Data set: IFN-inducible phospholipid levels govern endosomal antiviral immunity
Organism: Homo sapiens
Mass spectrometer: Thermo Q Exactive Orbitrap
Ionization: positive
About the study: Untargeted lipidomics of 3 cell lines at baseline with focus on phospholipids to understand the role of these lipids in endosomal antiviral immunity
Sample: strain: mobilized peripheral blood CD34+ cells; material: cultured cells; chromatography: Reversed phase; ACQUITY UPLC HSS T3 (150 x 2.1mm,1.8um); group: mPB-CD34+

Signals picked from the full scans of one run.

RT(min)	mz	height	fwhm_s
7.41	681.4942	3.6e4	4
7.41	510.4367	7.6e4	5
7.41	855.5853	9.7e3	31
7.41	363.9549	8.0e3	20
7.41	718.5726	8.0e3	16
7.41	183.1941	6.0e3	5
7.44	249.2429	7.6e3	16
7.44	325.2719	7.3e3	7
7.44	659.4815	5.2e4	5
7.44	385.3787	1.5e4	9
7.44	235.2539	8.6e3	7
7.44	144.1021	8.1e3	29
7.44	718.5353	7.9e3	14
7.44	265.2757	6.6e3	7
7.44	166.1227	6.1e3	7
7.44	127.1295	6.0e3	7
7.47	169.1641	7.7e3	11
7.47	141.1856	6.7e3	13
7.47	789.5445	6.6e3	9
7.47	374.3628	8.2e3	5
7.50	637.4683	4.8e4	5
7.50	221.2334	7.3e3	9
7.50	460.3637	2.1e4	11
7.50	155.1181	1.4e4	470
7.50	465.3188	1.2e4	7
7.50	501.3903	1.1e4	9
7.50	168.1133	8.6e3	65
7.53	466.4104	4.4e4	5
7.53	507.4372	1.3e4	4
7.53	425.3258	1.2e4	8
7.53	185.2013	7.3e3	27
7.53	211.1936	6.0e3	7
7.53	615.4552	5.2e4	5
7.53	656.5306	2.2e4	5
7.53	393.2977	2.0e4	9
7.53	471.3658	1.9e4	4
7.53	133.1443	1.6e4	243
7.53	134.1177	1.4e4	385
7.53	413.3625	1.4e4	4
7.53	716.5291	1.2e4	4
7.53	543.4006	9.4e3	63
7.56	235.2486	1.5e4	54
7.56	132.1426	3.0e4	35
7.56	162.1278	2.0e4	541
7.56	235.2501	2.0e4	54
7.56	193.1913	1.7e4	185
7.56	132.1466	1.3e4	23
7.56	305.1573	1.2e4	150
7.56	223.1693	1.0e4	448
7.56	188.1435	9.0e3	38
7.56	179.1755	8.9e3	11
7.56	197.2106	8.6e3	14
7.56	302.9444	8.4e3	9
7.56	333.3348	7.9e3	27
7.56	759.5715	7.9e3	12
7.56	223.2291	7.8e3	5
7.56	332.2908	7.4e3	11
7.56	283.2266	6.7e3	9
7.56	266.2438	6.2e3	7
7.59	593.4420	5.0e4	4
7.59	131.1545	3.7e4	345
7.59	1168.8500	1.3e4	4
7.59	169.1773	9.3e3	16
7.59	155.2085	8.8e3	13
7.59	551.3547	7.5e3	20
7.59	127.0869	6.6e3	8
7.59	473.4315	6.9e4	5
7.59	400.3786	5.0e4	15
7.59	226.1802	4.4e4	5
7.59	487.4471	4.1e4	5
7.59	250.1777	4.0e4	7
7.59	271.2269	3.7e4	6
7.59	209.1537	3.7e4	5
7.59	424.2822	3.6e4	5
7.59	227.2118	1.9e4	6
7.59	193.1588	1.9e4	6
7.59	173.1326	1.8e4	4
7.59	266.1728	1.7e4	7
7.59	308.2949	1.6e4	7
7.59	191.1431	1.6e4	4
7.59	140.1264	1.3e4	340
7.59	156.1020	7.0e3	8
7.62	270.2429	3.2e4	5
7.62	175.1482	2.2e4	5
7.62	211.1693	1.9e4	7
7.62	249.2664	1.3e4	27
7.62	169.1338	1.2e4	451
7.62	210.1854	1.0e4	4
7.62	229.1800	9.0e3	5
7.62	185.1285	6.8e3	13
7.62	571.4291	5.4e4	5
7.62	612.5046	3.3e4	4
7.62	269.2111	2.2e4	662
7.62	644.9321	1.1e4	30
7.62	235.2221	8.7e3	25
7.62	198.1985	7.8e3	14
7.62	241.1797	6.1e3	11
7.65	790.5589	7.4e4	136
7.65	132.1333	3.3e4	35
7.65	155.1476	2.7e4	47
